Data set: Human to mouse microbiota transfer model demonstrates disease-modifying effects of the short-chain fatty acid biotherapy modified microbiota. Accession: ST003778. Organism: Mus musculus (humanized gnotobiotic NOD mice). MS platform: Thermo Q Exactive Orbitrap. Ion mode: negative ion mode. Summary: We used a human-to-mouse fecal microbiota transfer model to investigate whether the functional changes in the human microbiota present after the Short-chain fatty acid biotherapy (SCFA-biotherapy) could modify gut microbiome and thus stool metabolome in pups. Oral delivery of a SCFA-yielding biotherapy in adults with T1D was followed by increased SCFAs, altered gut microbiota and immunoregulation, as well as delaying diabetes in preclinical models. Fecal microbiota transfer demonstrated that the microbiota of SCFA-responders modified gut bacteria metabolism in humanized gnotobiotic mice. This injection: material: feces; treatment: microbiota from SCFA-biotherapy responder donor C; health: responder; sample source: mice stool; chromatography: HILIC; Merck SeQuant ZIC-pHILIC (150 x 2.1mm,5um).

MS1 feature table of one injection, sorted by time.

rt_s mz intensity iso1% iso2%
764 321.0282 3.3e5 - -
764 189.9427 2.9e5 - -
764 347.1103 2.6e5 - -
764 189.0403 2.2e5 - -
765 245.0430 2.1e6 - -
765 203.0672 1.5e6 - -
765 373.1248 4.7e5 - -
765 124.0015 3.4e5 - -
766 318.0821 6.8e5 19 -
766 190.0720 4.6e5 - -
766 300.0073 3.6e5 - -
766 819.1366 3.2e5 - -
766 250.1295 3.0e5 - -
766 219.0985 2.5e5 - -
767 122.0246 1.5e6 - -
767 199.0283 7.5e5 - -
767 218.0545 4.3e5 - -
767 213.0880 3.4e5 - -
767 169.0175 2.9e5 - -
767 129.0556 2.5e5 - -
767 195.0469 2.2e5 - -
767 308.0774 2.2e5 - -
767 162.0180 2.2e5 - -
768 94.9804 2.0e6 - -
768 797.1566 1.1e6 47 15
768 234.0356 7.3e5 - -
768 343.1024 5.6e5 - -
768 286.1884 4.4e5 - -
768 559.1865 2.7e5 - -
768 156.0777 2.7e5 - -
768 209.0548 2.5e5 - -
768 302.0879 2.2e6 12 -
768 294.9033 1.5e6 - -
768 299.0886 8.0e5 - -
768 325.0783 4.6e5 - -
768 126.9049 3.4e5 - -
768 96.9881 3.3e5 - -
768 340.0640 2.4e5 - -
768 265.0470 2.4e5 - -
768 330.1307 2.2e5 - -
769 188.9950 3.8e5 - -
769 335.1471 3.0e5 - -
769 124.0072 2.8e5 - -
769 313.0561 2.2e5 - -
770 162.0771 9.2e5 - -
770 252.1091 2.2e5 - -
771 319.1147 4.3e5 - -
771 110.0246 3.9e5 - -
771 118.0509 3.9e5 - -
771 224.0673 3.1e5 - -
771 213.0770 2.4e5 - -
771 161.0566 2.2e5 - -
772 129.0192 1.3e6 - -
772 193.0714 6.0e5 - -
772 246.0613 5.2e5 - -
772 357.0765 3.0e5 - -
772 255.0621 2.8e5 - -
772 355.1504 2.6e5 - -
772 193.0504 2.5e5 - -
772 298.1051 2.4e5 - -
772 368.0981 2.2e5 - -
773 231.0985 5.7e5 - -
773 258.1820 4.7e5 - -
773 311.0767 3.5e5 - -
773 144.0301 3.1e5 - -
773 205.0353 2.2e5 - -
774 154.0144 1.3e6 - -
774 101.9889 2.5e5 - -
775 284.0444 1.2e6 12 -
775 268.0686 2.4e5 - -
776 284.0757 7.5e5 - -
776 429.1490 2.6e5 - -
777 152.9957 1.3e6 - -
777 185.0124 7.8e5 - -
777 113.0355 4.9e5 - -
777 263.0967 4.5e5 - -
778 220.1189 2.6e6 11 -
778 158.1185 1.8e6 - -
778 304.1022 1.3e6 - -
778 167.0209 8.9e5 - -
778 307.0963 6.4e5 - -
778 183.0273 6.1e5 - -
778 99.0450 4.9e5 - -
778 165.0542 4.2e5 - -
778 328.1333 3.6e5 - -
778 348.0815 7.8e5 - -
778 148.0767 3.9e5 - -
778 139.0375 3.6e5 - -
778 222.0982 3.0e5 - -
778 370.0627 2.5e5 - -
778 492.1809 2.2e5 - -
779 288.1220 6.0e5 - -
779 144.1028 5.9e5 - -
779 206.1032 5.1e5 - -
779 140.9656 5.1e5 - -
779 359.0888 5.1e5 40 -
779 326.0834 4.8e5 - -
780 197.0454 1.9e6 - -
780 343.0310 1.8e6 13 -
780 281.0659 7.1e5 - -
780 154.0619 5.7e5 - -
780 197.0680 3.3e5 - -
780 328.1025 2.7e5 - -
780 168.0665 2.2e5 - -
781 308.0125 5.8e5 - -
781 132.0665 5.0e5 - -
782 362.1831 1.6e6 25 -
782 242.0411 1.3e6 - -
782 190.0937 9.3e5 - -
782 238.0442 4.3e5 - -
782 327.1310 3.3e5 - -
782 305.0303 2.3e5 - -
783 384.1647 5.2e5 - -
783 187.0223 5.1e5 - -
783 365.0126 4.9e5 - -
783 220.0614 4.6e5 - -
783 165.0257 3.3e5 - -
783 212.0758 2.6e5 - -
783 427.1463 2.5e5 - -
783 179.0415 2.4e5 - -
783 348.0051 2.2e5 - -
783 432.1494 2.1e5 - -
784 202.0720 1.4e6 9 -
784 295.1036 9.7e5 - -
784 280.1040 3.8e5 - -
784 211.0280 3.2e5 - -
784 339.0718 2.7e5 - -
784 409.2084 2.3e5 - -
784 151.0400 2.3e5 - -
785 242.0667 9.1e5 - -
785 222.9148 5.9e5 - -
785 312.0696 3.8e5 - -
786 258.1085 9.4e5 - -
786 511.0849 2.8e5 - -
786 223.0219 2.6e5 - -
786 230.1144 2.3e5 - -
786 259.0936 2.1e5 - -
787 282.1089 1.1e6 11 -
787 245.1140 5.9e5 - -
787 318.0670 3.3e5 - -
787 151.0610 3.3e5 - -
787 269.0779 2.7e5 - -
787 280.0913 2.2e5 - -
787 296.0866 7.3e5 - -
787 428.1422 5.9e5 - -
787 300.0720 4.2e5 - -
787 275.1082 4.2e5 - -
787 159.0662 2.9e5 - -
787 415.1722 2.5e5 - -
787 279.0720 2.3e5 - -
788 94.9805 2.1e6 - -
788 201.0391 1.7e6 - -
788 327.0696 2.4e5 - -
788 403.1029 2.3e5 - -
789 356.0591 4.3e5 - -
790 182.9967 9.7e5 - -
790 164.0388 8.0e5 - -
790 228.0989 4.4e5 - -
790 241.0307 3.2e5 - -
790 263.0383 2.6e5 - -
790 253.0824 2.2e5 - -
790 204.0308 2.1e5 - -
791 182.9769 9.8e5 - -
791 306.0922 5.7e5 - -
791 180.9582 4.0e5 - -
791 397.1606 2.9e5 - -
792 229.0827 9.2e5 - -
792 293.0451 4.8e5 - -
792 400.1462 3.3e5 - -
792 331.1172 2.5e5 - -
792 314.1014 2.5e5 - -
792 186.0770 2.3e5 - -
792 561.2020 2.3e5 - -
792 234.0980 2.1e5 - -
793 226.0719 7.1e5 - -
793 256.0593 5.0e5 - -
793 234.0616 4.9e5 - -
793 255.0426 4.6e5 - -
793 285.1091 4.5e5 - -
793 433.0390 3.4e5 - -
793 355.1627 2.5e5 - -
793 268.0131 2.4e5 - -
794 256.0939 6.5e5 - -
794 340.1135 3.9e5 - -
794 283.0788 3.0e5 - -
794 365.1346 2.7e5 - -
795 411.0572 1.3e6 - -
795 156.9430 1.2e6 - -
795 173.0930 5.7e5 - -
795 195.9921 2.7e5 - -
795 195.0763 2.4e5 - -
796 767.1454 5.8e5 54 -
796 269.0462 2.6e5 - -
797 383.0693 2.1e6 37 -
797 244.0459 6.5e5 - -
797 255.3785 2.8e5 - -
797 634.1050 2.4e5 - -
798 339.0954 7.5e5 - -
798 394.0595 2.2e5 - -
798 318.1305 2.3e6 16 -
